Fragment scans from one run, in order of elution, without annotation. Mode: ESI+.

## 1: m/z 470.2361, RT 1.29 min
{112.0511, 369} {143.0821, 422} {147.0744, 634} {152.0555, 728} {153.0589, 410} {169.0974, 728} {188.1004, 440} {214.1242, 567} {226.1178, 407} {361.6844, 362} {383.7055, 336} {427.2349, 761} {428.2475, 440} {455.2331, 1000}

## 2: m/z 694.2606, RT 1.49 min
{115.0367, 114} {234.1122, 192} {262.0959, 106} {280.1164, 1000} {281.1109, 106} {282.1209, 76} {393.6633, 80} {394.1527, 75} {412.1619, 135} {416.6794, 75} {497.4933, 96} {526.9083, 82} {546.0319, 75} {627.5515, 90}

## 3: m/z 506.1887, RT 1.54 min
{84.0821, 175} {86.0585, 421} {113.0692, 235} {155.0831, 175} {171.0774, 413} {180.1131, 150} {187.0713, 158} {189.0874, 178} {205.0819, 432} {242.1100, 167} {315.0550, 158} {318.1293, 1000} {319.1364, 301} {379.0611, 153}

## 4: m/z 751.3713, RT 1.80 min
{129.0516, 116} {171.1176, 113} {186.0774, 121} {226.1601, 188} {244.1628, 288} {266.1271, 118} {343.1232, 134} {352.1540, 129} {413.2609, 191} {457.9909, 142} {469.2783, 247} {490.6714, 191} {533.2421, 140} {751.3683, 1000}

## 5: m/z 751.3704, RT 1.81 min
{98.0587, 97} {152.0613, 93} {249.1237, 109} {264.0515, 120} {274.1841, 97} {283.1066, 102} {301.1865, 156} {380.1609, 92} {467.6917, 92} {470.2837, 135} {540.8809, 93} {651.8351, 131} {671.1192, 111} {751.3742, 1000}

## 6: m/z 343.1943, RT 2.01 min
{86.0587, 109} {86.0974, 148} {96.0422, 140} {99.0530, 107} {124.9898, 118} {127.0855, 1000} {128.0900, 148} {151.0053, 124} {152.1049, 140} {244.1269, 109} {247.1032, 177} {260.1212, 118} {277.1721, 107} {280.0933, 127}

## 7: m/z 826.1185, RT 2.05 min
{146.0580, 50} {188.0695, 396} {189.0719, 66} {205.0959, 147} {540.0164, 37} {622.0302, 1000} {623.0346, 122}

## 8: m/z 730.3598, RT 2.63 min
{86.0960, 319} {101.0720, 165} {120.0794, 145} {129.1026, 429} {171.0747, 221} {217.1338, 286} {226.1527, 162} {244.1288, 222} {244.1648, 1000} {320.1576, 146} {340.1261, 204} {422.1599, 358} {423.1538, 148} {730.3570, 672}

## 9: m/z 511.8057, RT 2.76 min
{86.0966, 1000} {112.0867, 193} {136.0743, 373} {185.1656, 780} {213.1612, 257} {233.1292, 611} {235.1446, 177} {239.1533, 218} {261.1226, 642} {295.1566, 146} {405.7291, 521} {406.2311, 305} {434.2346, 154} {499.2727, 220}

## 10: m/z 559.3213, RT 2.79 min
{86.0951, 646} {87.0980, 208} {120.0773, 329} {129.1050, 266} {136.0725, 230} {171.0801, 216} {185.1644, 1000} {199.1831, 321} {213.1573, 540} {215.1385, 211} {226.0881, 323} {244.1293, 326} {351.2272, 219} {360.1885, 764}

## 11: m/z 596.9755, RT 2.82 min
{86.0956, 242} {136.0765, 427} {173.1272, 1000} {201.1212, 684} {217.1328, 341} {233.1318, 127} {235.1414, 174} {244.1286, 618} {245.1311, 134} {261.1255, 112} {299.1439, 120} {300.1882, 337} {541.2734, 392} {542.2783, 130}

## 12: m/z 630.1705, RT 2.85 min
{85.0275, 222} {129.0549, 157} {303.0855, 1000} {304.0873, 266} {325.0667, 229} {331.1006, 576} {332.0985, 140} {334.0819, 140} {340.0732, 113} {476.1186, 335} {477.1160, 120} {483.1136, 260} {487.1232, 96} {521.0967, 204}

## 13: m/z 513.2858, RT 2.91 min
{171.1495, 216} {217.1349, 206} {243.1745, 145} {245.1212, 1000} {246.1110, 311} {256.1400, 232} {300.1675, 153} {342.1733, 639} {366.2141, 160} {394.2455, 140} {437.8295, 140} {455.2666, 555} {486.2643, 148} {511.3533, 142}

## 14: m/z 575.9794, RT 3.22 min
{86.0948, 235} {147.0765, 160} {173.1285, 283} {183.1471, 133} {201.1244, 573} {212.0977, 173} {227.1009, 169} {244.1289, 1000} {245.1303, 262} {281.1192, 157} {299.1356, 151} {300.1913, 249} {301.1915, 135} {337.2219, 146}

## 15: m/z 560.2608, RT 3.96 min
{80.9458, 11} {129.1010, 12} {169.0955, 11} {280.3336, 10} {397.4519, 12} {404.1699, 11} {446.5401, 16} {516.1973, 22} {524.2552, 16} {554.2377, 22} {555.2785, 15} {557.2384, 16} {558.2435, 20} {560.2634, 1000}

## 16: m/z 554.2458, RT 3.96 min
{217.1272, 13} {228.1718, 12} {253.1465, 12} {324.1166, 12} {358.1387, 15} {395.2713, 12} {500.2201, 11} {518.2249, 26} {519.2256, 27} {521.2850, 19} {536.2361, 136} {537.2357, 25} {538.2413, 16} {554.2452, 1000}

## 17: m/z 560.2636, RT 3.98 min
{240.0886, 13} {265.1381, 17} {293.2180, 17} {305.9122, 16} {337.2570, 32} {418.2306, 14} {507.2350, 14} {520.2158, 13} {524.2482, 18} {526.2515, 13} {554.2338, 24} {557.2459, 16} {558.2327, 34} {560.2635, 1000}

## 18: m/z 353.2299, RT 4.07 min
{84.0810, 145} {90.9759, 99} {99.0873, 97} {131.0893, 113} {145.0535, 107} {145.1043, 117} {163.1089, 91} {167.1126, 115} {245.1570, 103} {293.1276, 133} {293.9767, 95} {296.0487, 115} {311.9770, 97} {353.2310, 1000}

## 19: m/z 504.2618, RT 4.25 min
{99.9810, 44} {120.0867, 42} {201.0261, 49} {244.1442, 42} {274.1743, 59} {352.0601, 49} {382.1029, 44} {387.1883, 60} {392.9015, 47} {442.8303, 45} {447.2684, 65} {467.2290, 42} {486.2527, 176} {504.2603, 1000}

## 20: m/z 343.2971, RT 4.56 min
{80.9480, 231} {113.1350, 153} {152.0576, 89} {157.9666, 92} {170.9995, 99} {177.0604, 113} {202.9508, 92} {209.9932, 94} {221.9267, 134} {228.9420, 148} {237.0453, 94} {240.2349, 1000} {267.1067, 111} {281.0351, 160}

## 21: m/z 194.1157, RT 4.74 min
{77.0364, 44} {95.0568, 51} {97.9898, 52} {105.0658, 49} {107.0487, 703} {107.9568, 48} {135.0437, 1000} {136.0462, 122} {157.1029, 61} {160.9263, 49} {162.0800, 67} {180.8833, 57} {183.0318, 61} {194.1141, 93}

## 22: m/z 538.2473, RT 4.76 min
{138.9993, 105} {150.9692, 101} {209.0322, 99} {249.1663, 93} {258.9087, 97} {291.9703, 87} {310.9089, 99} {459.8470, 129} {502.2388, 339} {503.2364, 194} {504.2395, 111} {520.2360, 440} {521.2371, 115} {538.2548, 1000}

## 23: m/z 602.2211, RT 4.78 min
{80.9460, 54} {90.9767, 121} {226.1516, 64} {258.8924, 53} {302.9088, 81} {342.1675, 60} {422.9247, 63} {488.9890, 102} {510.1709, 55} {544.2682, 1000} {545.2743, 219} {546.2734, 73} {547.2502, 73} {558.2587, 54}

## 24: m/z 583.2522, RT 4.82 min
{99.9855, 200} {297.1249, 1000} {298.1233, 128} {301.1751, 102} {317.2077, 112} {318.1561, 146} {391.0297, 137} {429.2253, 146} {431.2802, 109} {451.2125, 114} {539.2526, 212} {540.9273, 128} {557.1904, 141} {583.2603, 606}

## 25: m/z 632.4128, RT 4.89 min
{355.2626, 1000} {356.2660, 281} {357.2664, 64} {373.2737, 234} {374.2760, 69} {428.2641, 36} {431.2787, 182} {432.2771, 64} {437.2762, 34} {447.2427, 167} {448.2410, 42} {465.2508, 255} {466.2557, 73} {483.2634, 59}

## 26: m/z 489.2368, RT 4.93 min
{80.9471, 865} {82.9453, 213} {211.1416, 238} {411.2189, 236} {429.2321, 483} {431.2762, 1000} {432.2740, 297} {435.2499, 207} {447.2415, 515} {453.2611, 618} {456.2516, 291} {465.2476, 502} {466.2516, 314} {483.2690, 179}

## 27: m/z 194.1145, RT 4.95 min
{80.0585, 71} {83.0693, 82} {91.0526, 78} {107.0484, 576} {108.0501, 57} {135.0433, 1000} {136.0465, 155} {137.1531, 64} {147.0556, 70} {148.0149, 81}

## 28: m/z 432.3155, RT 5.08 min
{76.0376, 854} {135.1166, 1000} {159.1152, 709} {201.1599, 969} {215.1806, 990} {243.1562, 667} {243.2097, 792} {274.8333, 802} {300.8672, 490} {319.8393, 594} {321.2531, 812} {367.1883, 635} {414.3019, 677} {430.2715, 531}

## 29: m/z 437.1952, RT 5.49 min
{86.0970, 121} {164.9164, 162} {177.0328, 81} {179.0290, 81} {226.1109, 83} {232.8836, 89} {233.0221, 81} {285.9939, 94} {310.7784, 77} {316.9430, 72} {324.8803, 91} {434.9753, 81} {435.2534, 94} {437.1941, 1000}

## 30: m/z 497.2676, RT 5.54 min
{83.0586, 817} {116.9801, 99} {140.0721, 122} {163.1496, 109} {166.9551, 102} {235.0778, 249} {300.8491, 102} {302.9058, 104} {316.9050, 115} {326.8523, 127} {333.2190, 102} {414.8428, 102} {437.1912, 1000} {438.1992, 481}

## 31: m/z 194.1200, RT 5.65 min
{75.9432, 74} {84.9577, 101} {86.9731, 57} {107.0477, 716} {124.0114, 43} {124.0865, 57} {131.9506, 65} {132.9214, 74} {133.0888, 52} {135.0426, 1000} {136.0485, 94} {160.0602, 84} {186.9215, 78}

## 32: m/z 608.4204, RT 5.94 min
{195.1375, 40} {243.2153, 43} {339.2716, 57} {357.2788, 1000} {358.2840, 268} {359.2848, 36} {403.2667, 33} {412.2745, 45} {412.7720, 44} {431.2487, 157} {449.2558, 254} {450.2596, 64} {467.2682, 83} {468.2730, 48}

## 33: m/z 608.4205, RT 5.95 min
{215.1793, 29} {221.1511, 31} {247.1701, 45} {275.2006, 33} {339.2708, 60} {357.2782, 1000} {358.2822, 280} {403.2674, 70} {413.2334, 37} {431.2448, 78} {432.2501, 51} {449.2580, 244} {450.2586, 54} {467.2631, 148}

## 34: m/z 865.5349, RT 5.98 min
{80.9479, 198} {140.8540, 102} {300.0912, 54} {357.2904, 66} {415.2845, 92} {437.2692, 362} {438.2579, 84} {465.7383, 51} {473.2409, 1000} {474.2418, 420} {475.2385, 615} {476.2393, 86} {827.5306, 58} {860.6700, 68}

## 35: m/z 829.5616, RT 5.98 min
{184.0711, 139} {413.2116, 37} {415.2835, 74} {416.2810, 46} {437.1955, 402} {437.2601, 1000} {438.1866, 65} {438.2632, 173} {439.2689, 111} {453.2579, 50} {455.2669, 37} {456.3013, 37} {757.5118, 65} {829.5597, 133}

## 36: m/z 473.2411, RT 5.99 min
{80.9470, 924} {82.9439, 243} {363.1787, 180} {395.2258, 130} {413.2353, 348} {415.2814, 636} {431.2491, 728} {433.2914, 209} {435.2501, 128} {437.2614, 1000} {438.2643, 317} {449.2616, 337} {467.2647, 202} {473.2383, 285}

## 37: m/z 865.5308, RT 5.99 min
{80.9474, 370} {82.9454, 76} {357.2767, 68} {415.2782, 54} {416.2690, 45} {437.2639, 226} {473.2395, 1000} {474.2426, 319} {475.2405, 347} {476.2368, 165} {519.2287, 40} {552.2874, 50} {575.2427, 42} {643.7890, 45}

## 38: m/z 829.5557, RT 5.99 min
{184.0737, 111} {200.9512, 44} {247.2382, 29} {415.2805, 78} {416.2924, 37} {437.1910, 143} {437.2609, 1000} {437.3438, 31} {438.2679, 302} {439.2671, 68} {451.2806, 28} {522.2280, 28} {825.5436, 32} {829.5551, 53}

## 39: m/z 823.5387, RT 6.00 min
{159.1140, 94} {322.1668, 94} {357.2807, 128} {415.2778, 102} {427.8438, 98} {431.2478, 260} {432.2602, 113} {437.1956, 151} {437.2644, 298} {449.2501, 202} {450.2635, 175} {467.2704, 386} {628.4004, 117} {823.5411, 1000}

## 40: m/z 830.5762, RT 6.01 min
{184.0732, 132} {218.1420, 45} {296.0984, 45} {361.2414, 55} {437.1254, 44} {437.1919, 79} {437.2641, 1000} {438.1936, 66} {438.2661, 247} {619.8727, 45} {716.3926, 43} {746.3297, 58} {793.0056, 51} {829.0370, 59}

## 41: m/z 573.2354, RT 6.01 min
{184.8915, 100} {415.2797, 115} {432.2560, 220} {433.2520, 115} {437.2635, 1000} {438.2699, 367} {449.2600, 138} {461.2371, 115} {467.2660, 143} {505.2304, 103} {506.2462, 212} {510.2299, 105} {529.2223, 146} {531.1973, 117}

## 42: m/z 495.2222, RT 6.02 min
{90.9757, 105} {184.8932, 102} {248.1133, 95} {253.0508, 105} {262.0727, 100} {291.1970, 131} {318.0938, 93} {358.2758, 95} {427.1931, 100} {431.2458, 295} {437.2625, 1000} {438.2619, 245} {478.2947, 90} {493.2082, 95}

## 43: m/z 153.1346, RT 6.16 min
{82.0623, 513} {96.0809, 1000} {97.0593, 553} {98.0826, 487} {100.0937, 434} {117.9567, 434} {136.0841, 553}

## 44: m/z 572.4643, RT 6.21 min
{91.0403, 87} {128.9615, 97} {140.9609, 62} {184.8857, 77} {185.8875, 79} {273.0689, 71} {339.8258, 69} {355.1054, 82} {393.1532, 64} {420.8350, 76} {437.1858, 64} {437.2618, 175} {460.1935, 81} {572.4666, 1000}

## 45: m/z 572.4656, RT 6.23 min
{128.9476, 104} {218.9212, 92} {226.9459, 94} {253.1594, 99} {253.1933, 89} {304.8996, 92} {316.8267, 97} {317.1754, 106} {437.2664, 133} {459.2325, 97} {467.2225, 126} {504.2433, 97} {558.4001, 94} {572.4685, 1000}

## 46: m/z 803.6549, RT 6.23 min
{89.0556, 67} {104.1059, 114} {124.9997, 62} {140.0680, 96} {184.0731, 1000} {200.9545, 77} {226.9558, 108} {256.9607, 88} {278.0721, 61} {284.9897, 73} {420.8889, 74} {619.6248, 86} {622.6821, 62} {656.0519, 62}

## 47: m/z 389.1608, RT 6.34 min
{91.0537, 158} {211.0248, 448} {229.0351, 302} {230.0295, 135} {247.0441, 1000} {248.0467, 289} {249.0366, 69} {287.0556, 395} {288.0550, 162} {305.0607, 97} {323.0748, 367} {324.0713, 214} {325.0785, 138} {387.2571, 82}

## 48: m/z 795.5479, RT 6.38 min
{158.9702, 121} {184.0726, 238} {200.9527, 312} {204.0844, 146} {225.0721, 97} {226.9557, 119} {264.9284, 290} {322.8927, 115} {388.9638, 101} {461.0028, 108} {542.4880, 108} {612.3604, 121} {778.4416, 110} {795.5418, 1000}

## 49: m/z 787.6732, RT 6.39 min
{174.9544, 80} {184.0724, 1000} {200.9604, 82} {252.8751, 52} {259.1773, 56} {280.8797, 51} {285.1452, 62} {300.8055, 55} {310.9237, 111} {375.9942, 47} {378.9158, 103} {402.1785, 53} {610.5836, 52} {725.5181, 76}

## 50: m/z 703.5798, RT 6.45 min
{158.9675, 151} {182.9031, 62} {184.0736, 1000} {185.0790, 103} {226.9535, 562} {255.1196, 62} {294.8636, 58} {309.3062, 67} {365.1404, 238} {397.8604, 79} {430.9376, 97} {528.7686, 57} {594.0850, 56} {701.4296, 110}

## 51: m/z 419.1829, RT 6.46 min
{80.9460, 65} {121.1016, 135} {133.0974, 80} {134.1040, 69} {146.9816, 91} {164.9935, 69} {184.8941, 63} {221.0572, 141} {222.9081, 65} {251.0406, 106} {259.1029, 109} {319.1559, 76} {321.1459, 185} {419.1821, 1000}

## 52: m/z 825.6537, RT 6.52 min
{86.0964, 51} {90.9745, 117} {184.0734, 1000} {226.9502, 100} {264.2700, 94} {372.9179, 51} {642.5800, 167} {644.5660, 58} {666.3087, 45} {756.5438, 70} {765.6106, 83} {766.5685, 211} {767.5736, 128} {823.6605, 99}

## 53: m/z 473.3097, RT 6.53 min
{82.9468, 256} {128.9586, 242} {135.0042, 119} {158.0959, 183} {200.9521, 1000} {292.1610, 160} {308.1121, 114} {376.3372, 151} {415.3132, 146} {416.3058, 146} {453.4263, 151} {458.2911, 205} {470.4077, 192} {471.3206, 128}

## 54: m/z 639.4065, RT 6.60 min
{184.8936, 60} {200.9523, 153} {261.1390, 64} {282.2708, 54} {314.0350, 64} {346.8084, 69} {353.8289, 62} {399.0829, 78} {443.3170, 62} {554.3038, 67} {568.3252, 58} {584.2809, 56} {635.8971, 82} {639.4052, 1000}

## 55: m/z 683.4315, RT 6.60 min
{158.9671, 85} {159.9649, 71} {216.9215, 105} {226.9524, 174} {243.9463, 100} {256.9640, 66} {308.1889, 81} {319.1131, 71} {342.9959, 83} {405.2003, 66} {481.2059, 85} {483.2432, 90} {679.9360, 74} {683.4368, 1000}

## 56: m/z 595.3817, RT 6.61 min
{90.9753, 61} {155.0664, 82} {174.0736, 97} {200.9515, 156} {205.1167, 95} {259.1038, 61} {292.2915, 68} {311.2944, 66} {313.2807, 89} {328.8453, 63} {388.8487, 68} {425.2323, 68} {560.3844, 63} {595.3839, 1000}

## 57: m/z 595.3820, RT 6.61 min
{90.9796, 89} {128.9545, 112} {225.0371, 61} {252.8769, 109} {259.1671, 86} {283.3435, 81} {320.8620, 58} {330.3404, 86} {346.7824, 86} {354.8192, 60} {388.8465, 88} {509.2730, 80} {593.3616, 82} {595.3786, 1000}

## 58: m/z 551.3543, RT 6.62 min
{145.9864, 88} {158.9628, 200} {210.1859, 58} {252.2680, 79} {253.2615, 92} {264.2669, 499} {284.9583, 98} {323.1200, 88} {344.2230, 73} {346.2314, 67} {413.1667, 136} {494.0197, 56} {548.3651, 88} {551.3574, 1000}

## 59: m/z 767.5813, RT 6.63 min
{157.9832, 107} {181.1289, 200} {184.0707, 657} {185.0799, 113} {195.1404, 137} {203.1807, 119} {226.8877, 143} {226.9569, 220} {243.2156, 141} {339.1635, 107} {357.2778, 1000} {358.2789, 557} {585.5353, 107} {646.5511, 137}

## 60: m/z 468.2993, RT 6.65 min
{90.9786, 113} {120.9861, 115} {128.9540, 83} {155.0108, 104} {179.1063, 89} {195.1389, 85} {200.9497, 255} {255.1443, 98} {366.1764, 85} {429.2919, 223} {430.2920, 83} {447.3076, 98} {466.4355, 132} {468.2979, 1000}

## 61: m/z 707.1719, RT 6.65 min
{87.0977, 92} {138.0574, 51} {162.9026, 48} {184.0728, 1000} {185.0759, 146} {216.0938, 47} {226.9541, 140} {302.9946, 49} {338.3142, 59} {386.1272, 46} {438.3019, 46} {643.0493, 47} {704.6969, 47} {707.1688, 372}

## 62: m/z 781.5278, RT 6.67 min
{128.9554, 31} {146.9810, 185} {184.0703, 164} {191.1510, 30} {200.9531, 66} {226.9519, 33} {252.8763, 46} {310.9282, 61} {589.2381, 30} {598.5740, 49} {599.4956, 47} {683.6079, 39} {687.6265, 36} {781.5320, 1000}

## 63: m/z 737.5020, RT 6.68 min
{87.0460, 26} {158.9608, 25} {184.0725, 1000} {185.0740, 34} {200.9517, 35} {277.0175, 29} {353.0782, 26} {400.9125, 30} {558.4836, 67} {682.4915, 27} {691.5442, 30} {734.5796, 31} {735.5801, 33} {737.5051, 729}

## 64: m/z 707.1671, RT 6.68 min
{83.0601, 45} {125.0005, 53} {158.9629, 55} {184.0731, 1000} {185.0789, 79} {200.9581, 76} {216.9260, 46} {225.1668, 54} {226.9477, 137} {261.2244, 55} {341.1312, 58} {437.1756, 56} {524.5059, 48} {707.1696, 322}

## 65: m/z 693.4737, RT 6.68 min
{90.9753, 26} {158.9648, 49} {184.0731, 60} {200.9538, 42} {203.0249, 34} {216.0998, 33} {216.9246, 40} {226.9495, 89} {305.1755, 26} {310.9229, 29} {455.2818, 36} {490.3108, 31} {527.3310, 32} {693.4744, 1000}

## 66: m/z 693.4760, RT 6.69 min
{109.1016, 43} {119.9542, 42} {184.0729, 91} {211.2270, 34} {216.9206, 141} {218.9144, 36} {226.9520, 136} {264.2648, 35} {292.3033, 41} {311.2975, 39} {352.8020, 42} {354.0343, 35} {360.3304, 46} {693.4772, 1000}

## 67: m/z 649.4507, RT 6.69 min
{137.1335, 30} {140.0688, 29} {200.9523, 64} {252.2695, 59} {264.2677, 592} {265.2706, 56} {282.2741, 76} {283.2846, 63} {310.9311, 29} {347.2567, 33} {362.8560, 32} {418.8403, 33} {646.6302, 56} {649.4520, 1000}

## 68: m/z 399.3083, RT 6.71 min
{123.0573, 72} {125.0014, 75} {128.9534, 82} {132.9891, 52} {139.1392, 81} {155.0852, 49} {184.0720, 100} {242.8466, 67} {264.2709, 58} {265.2418, 72} {298.2787, 142} {315.1388, 67} {385.1620, 55} {399.3068, 1000}

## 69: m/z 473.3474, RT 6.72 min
{80.9460, 68} {95.0865, 52} {135.0052, 77} {167.9917, 60} {200.9506, 235} {206.9233, 87} {224.8806, 68} {249.1161, 46} {317.2144, 52} {386.2652, 46} {400.1662, 46} {470.3766, 54} {471.3326, 63} {473.3470, 1000}

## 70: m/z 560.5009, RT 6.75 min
{89.0392, 86} {99.0771, 82} {105.0670, 88} {156.0808, 109} {216.9222, 156} {219.0428, 82} {226.9508, 95} {242.8431, 78} {264.2666, 97} {332.2975, 76} {360.8461, 74} {420.8947, 88} {557.5268, 101} {560.5021, 1000}

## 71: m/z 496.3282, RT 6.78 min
{90.9758, 889} {158.9622, 809} {184.8894, 150} {203.9089, 99} {219.0441, 86} {226.8779, 86} {226.9528, 1000} {230.0602, 111} {294.8624, 150} {310.9319, 119} {393.2221, 91} {430.9184, 89} {477.2196, 101} {496.3289, 784}

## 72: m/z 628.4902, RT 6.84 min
{90.9736, 44} {158.9678, 38} {226.8768, 44} {226.9494, 40} {264.2731, 152} {337.2299, 57} {385.2046, 38} {436.8820, 43} {560.4984, 1000} {561.3413, 50} {561.4058, 48} {561.5032, 708} {561.5952, 46} {562.5117, 70}

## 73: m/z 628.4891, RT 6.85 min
{90.9756, 55} {140.0661, 44} {158.9663, 41} {200.9514, 86} {216.9232, 39} {264.2671, 87} {310.9214, 50} {372.9695, 40} {415.2225, 49} {493.3337, 38} {558.0772, 38} {560.5002, 1000} {561.5052, 380} {562.5165, 116}

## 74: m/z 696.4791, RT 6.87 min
{128.9540, 99} {216.9266, 72} {226.9495, 198} {264.2690, 84} {292.2995, 61} {416.2776, 65} {560.5036, 1000} {561.5066, 583} {562.5035, 145} {563.4783, 75} {669.6302, 61} {693.4855, 76} {693.7803, 60} {694.6338, 342}

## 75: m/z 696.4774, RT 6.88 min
{87.0622, 46} {90.9748, 58} {216.9240, 61} {218.9197, 79} {226.9497, 142} {292.2883, 86} {294.2970, 52} {560.4455, 46} {560.4998, 1000} {561.5056, 427} {562.5109, 55} {625.9123, 49} {693.4509, 61} {694.6255, 275}

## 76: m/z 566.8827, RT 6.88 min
{90.9757, 340} {158.9644, 663} {176.0718, 50} {217.0430, 67} {226.9495, 970} {252.2705, 168} {258.2763, 59} {264.2681, 1000} {265.2711, 276} {281.2935, 57} {282.2823, 368} {283.2570, 57} {333.3084, 54} {564.2189, 50}

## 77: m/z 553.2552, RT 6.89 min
{90.9769, 45} {216.9236, 55} {254.2129, 22} {264.2718, 48} {298.3580, 24} {312.3310, 23} {411.4031, 25} {419.1825, 23} {420.1911, 58} {438.7939, 23} {550.5893, 34} {550.6346, 74} {551.6345, 28} {553.2523, 1000}

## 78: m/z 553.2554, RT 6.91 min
{90.9752, 24} {104.1085, 11} {123.0051, 12} {148.9351, 12} {216.9205, 12} {226.9536, 13} {264.2660, 14} {378.7559, 12} {419.1866, 49} {420.1824, 14} {535.5857, 24} {550.6346, 35} {551.6341, 69} {553.2567, 1000}

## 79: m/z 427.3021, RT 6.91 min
{90.9756, 867} {95.9760, 62} {99.1189, 113} {135.0297, 115} {158.9623, 880} {185.8859, 64} {189.0169, 179} {226.9518, 365} {248.9745, 57} {301.1391, 77} {315.1476, 56} {425.3537, 69} {425.4624, 72} {427.3024, 1000}

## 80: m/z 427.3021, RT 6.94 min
{90.9765, 1000} {158.9630, 545} {165.0835, 46} {185.8916, 67} {226.9474, 146} {232.1744, 44} {251.1982, 51} {315.1202, 140} {319.2966, 58} {356.1786, 54} {370.2224, 64} {411.2974, 50} {425.2860, 207} {427.3043, 623}

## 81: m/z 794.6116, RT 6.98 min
{158.9630, 50} {184.0732, 193} {226.9557, 72} {264.2702, 57} {326.9057, 45} {388.8513, 44} {542.4965, 46} {632.5602, 40} {666.4872, 70} {725.5645, 72} {726.5500, 47} {727.5591, 63} {792.7192, 39} {794.6120, 1000}

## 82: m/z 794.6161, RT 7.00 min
{86.0944, 39} {184.0746, 65} {200.9494, 46} {226.9510, 120} {264.2617, 40} {388.8517, 33} {542.5087, 48} {543.5037, 33} {612.5668, 50} {666.4857, 40} {738.5256, 33} {791.5356, 33} {793.0160, 35} {794.6148, 1000}

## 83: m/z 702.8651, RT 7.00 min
{90.9762, 116} {124.9985, 37} {158.9643, 281} {184.0728, 1000} {185.0725, 58} {226.9510, 742} {227.9523, 38} {228.9539, 35} {253.8764, 24} {294.9360, 29} {317.2166, 26} {362.9263, 188} {430.9162, 37} {633.4461, 23}

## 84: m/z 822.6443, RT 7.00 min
{90.9753, 88} {184.0720, 708} {185.0783, 144} {226.9522, 92} {264.2678, 142} {282.2807, 78} {283.2810, 82} {640.6006, 201} {641.6126, 76} {642.5803, 134} {756.5614, 68} {764.5989, 98} {766.5730, 163} {822.6440, 1000}

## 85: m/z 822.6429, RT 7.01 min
{90.9750, 56} {146.9808, 49} {184.0728, 746} {185.0736, 166} {200.9522, 81} {226.9514, 151} {638.5965, 60} {640.5987, 57} {642.5730, 202} {764.6030, 54} {766.5834, 69} {767.5796, 59} {775.8662, 71} {822.6403, 1000}

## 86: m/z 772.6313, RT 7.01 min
{90.9753, 79} {158.9629, 240} {184.0725, 440} {200.9517, 132} {212.2108, 48} {226.9511, 1000} {252.2679, 172} {264.2692, 604} {265.2701, 133} {362.9223, 87} {574.5579, 134} {575.5538, 60} {576.5746, 55} {592.5620, 78}

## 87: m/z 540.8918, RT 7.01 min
{133.9968, 37} {200.9515, 1000} {201.9597, 42} {252.2624, 85} {256.2617, 157} {264.2317, 37} {264.2683, 701} {265.2701, 265} {282.2759, 106} {283.2604, 80} {284.2919, 44} {311.2931, 152} {520.5086, 44} {538.2706, 54}

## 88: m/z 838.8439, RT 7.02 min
{86.0962, 128} {90.9763, 84} {158.9621, 95} {184.0726, 157} {226.9509, 1000} {294.9381, 91} {362.9247, 306} {430.9152, 219} {655.6115, 62} {656.5967, 91} {778.6100, 214} {779.6108, 79} {780.5943, 251} {781.6032, 96}

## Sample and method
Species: Cutibacterium acnes
Mass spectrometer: maXis
This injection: time: 72 h anaerobic incubation; method: polar C18 reverse phase, positive ESI, maXis Q-ToF; material: bacterial culture; strain: Propionibacterium acnes HL050PA2; medium: fecal culture medium with bile salts; extract: methanol
Title: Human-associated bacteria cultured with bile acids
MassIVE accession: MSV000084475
